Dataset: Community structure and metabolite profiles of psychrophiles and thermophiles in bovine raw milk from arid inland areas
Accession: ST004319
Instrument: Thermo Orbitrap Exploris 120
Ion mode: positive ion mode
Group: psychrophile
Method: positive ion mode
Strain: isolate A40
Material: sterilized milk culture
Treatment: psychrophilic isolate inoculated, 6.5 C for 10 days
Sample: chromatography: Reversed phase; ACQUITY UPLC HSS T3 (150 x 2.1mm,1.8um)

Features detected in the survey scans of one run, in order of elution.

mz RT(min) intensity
236.107 5.80 1.2e5
409.176 5.80 1.0e5
255.196 5.80 9.8e4
181.086 5.80 8.8e4
434.312 5.80 5.5e4
835.667 5.80 5.1e4
437.313 5.80 4.9e4
540.448 5.80 4.7e4
541.204 5.80 4.6e4
762.599 5.80 4.5e4
723.519 5.80 4.4e4
310.311 5.80 4.2e4
255.232 5.80 4.1e4
257.620 5.80 4.0e4
358.332 5.81 2.2e5
586.262 5.81 9.3e4
330.929 5.81 8.2e4
302.122 5.81 1.1e5
432.348 5.81 8.8e4
335.221 5.81 7.0e4
140.986 5.81 6.4e4
361.236 5.81 5.5e4
347.171 5.82 1.4e5
369.153 5.82 7.5e4
652.319 5.82 5.9e4
766.561 5.82 5.6e4
923.532 5.82 4.5e4
734.571 5.82 4.2e4
657.274 5.82 1.3e5
259.154 5.82 6.6e4
524.372 5.82 6.2e4
878.701 5.82 4.2e4
337.275 5.83 5.6e4
552.433 5.83 4.2e4
209.154 5.84 1.5e5
261.181 5.84 5.5e4
394.135 5.84 4.7e4
369.306 5.84 3.8e4
135.080 5.84 1.8e5
279.285 5.84 1.1e5
557.562 5.84 4.9e4
114.055 5.84 4.0e4
554.273 5.85 1.1e5
256.583 5.85 8.4e4
502.280 5.85 8.3e4
143.034 5.85 6.9e4
235.069 5.85 6.1e4
388.343 5.85 6.0e4
124.039 5.85 5.7e4
743.543 5.85 3.9e4
430.353 5.85 1.0e5
299.150 5.85 9.5e4
483.250 5.85 8.9e4
457.401 5.85 5.4e4
503.313 5.85 5.2e4
510.135 5.85 5.2e4
570.459 5.85 5.1e4
107.086 5.85 4.1e4
151.097 5.85 3.8e4
867.373 5.86 3.1e5
458.254 5.86 3.1e5
135.081 5.86 2.6e5
295.118 5.86 2.6e5
446.255 5.86 1.9e5
131.534 5.86 1.9e5
488.302 5.86 9.4e4
672.429 5.86 8.4e4
515.136 5.86 6.4e4
236.070 5.86 4.8e4
520.140 5.86 4.6e4
119.083 5.86 2.2e5
473.265 5.86 2.2e5
269.212 5.86 1.6e5
165.076 5.86 1.0e5
476.265 5.86 1.0e5
257.082 5.86 9.9e4
306.243 5.86 9.6e4
398.327 5.86 9.4e4
372.348 5.86 9.0e4
298.311 5.86 7.6e4
673.429 5.86 6.4e4
310.311 5.86 5.0e4
408.353 5.86 4.9e4
293.211 5.86 4.6e4
129.055 5.86 4.0e4
267.196 5.86 3.7e4
312.327 5.87 2.6e5
515.276 5.87 1.5e5
255.583 5.87 1.3e5
300.327 5.87 1.3e5
346.236 5.87 1.2e5
685.409 5.87 8.9e4
251.201 5.87 8.0e4
236.569 5.87 7.3e4
346.608 5.87 5.8e4
915.564 5.87 4.7e4
750.537 5.87 3.8e4
744.544 5.87 2.3e5
166.087 5.87 5.6e4
580.348 5.87 5.5e4
486.287 5.87 5.3e4
390.359 5.87 4.7e4
765.516 5.87 4.6e4
181.123 5.87 4.0e4
656.620 5.88 4.5e4
192.139 5.88 4.1e4
100.513 5.88 8.1e4
418.244 5.88 7.8e4
235.169 5.88 6.7e4
203.180 5.88 5.8e4
429.373 5.88 5.3e4
319.195 5.88 4.0e4
423.200 5.88 2.2e5
439.390 5.88 2.1e5
412.380 5.88 9.4e4
388.379 5.88 8.5e4
292.103 5.88 4.7e4
150.027 5.88 4.7e4
512.416 5.88 3.9e4
166.989 5.88 3.9e4
396.346 5.89 1.0e5
352.319 5.89 9.7e4
345.356 5.89 6.4e4
377.704 5.89 5.4e4
221.994 5.89 4.5e4
281.296 5.89 1.4e5
292.227 5.89 9.4e4
239.201 5.89 5.8e4
315.121 5.90 8.6e4
418.390 5.90 6.7e4
847.900 5.90 6.0e4
221.190 5.90 4.1e4
498.401 5.90 4.1e4
130.086 5.90 3.9e4
841.699 5.90 3.9e4
552.433 5.90 3.8e4
214.181 5.90 3.7e4
301.165 5.90 1.3e5
295.191 5.90 8.7e4
395.168 5.90 6.3e4
400.379 5.90 6.1e4
225.132 5.90 5.6e4
686.411 5.90 4.9e4
113.060 5.91 1.7e5
817.652 5.91 5.2e4
192.139 5.91 4.9e4
302.306 5.91 4.6e4
431.353 5.91 4.0e4
903.562 5.91 3.9e4
390.213 5.91 3.9e4
419.314 5.91 3.2e5
318.192 5.91 3.0e5
346.223 5.91 1.3e5
104.107 5.91 5.5e4
252.124 5.92 1.8e5
383.241 5.92 7.0e4
399.328 5.92 5.6e4
837.622 5.92 5.4e4
542.427 5.92 4.8e4
332.096 5.92 4.2e4
330.930 5.92 7.5e4
477.368 5.92 4.7e4
417.337 5.92 4.6e4
140.068 5.93 1.9e5
253.144 5.93 7.0e4
370.332 5.93 6.0e4
290.210 5.93 3.5e5
251.165 5.93 1.3e5
290.285 5.93 6.3e4
383.616 5.93 4.6e4
250.217 5.93 4.2e4
572.246 5.94 1.1e5
333.205 5.94 4.0e4
268.228 5.94 2.9e5
365.231 5.94 1.6e5
325.238 5.94 7.8e4
726.463 5.94 4.5e4
280.097 5.94 4.0e4
577.202 5.95 1.5e5
600.278 5.95 9.0e4
686.413 5.95 4.4e4
125.084 5.95 4.2e4
303.134 5.95 2.8e5
310.236 5.95 1.3e5
753.627 5.95 6.8e4
431.325 5.95 6.7e4
329.231 5.95 4.8e4
553.439 5.95 4.7e4
328.322 5.96 2.6e5
411.215 5.96 2.0e5
191.180 5.96 7.8e4
711.309 5.96 6.4e4
539.290 5.96 5.5e4
847.499 5.96 4.2e4
669.450 5.96 4.1e4
401.346 5.96 3.9e4
389.233 5.96 3.4e5
683.279 5.96 7.6e4
987.405 5.96 5.0e4
917.581 5.96 4.1e4
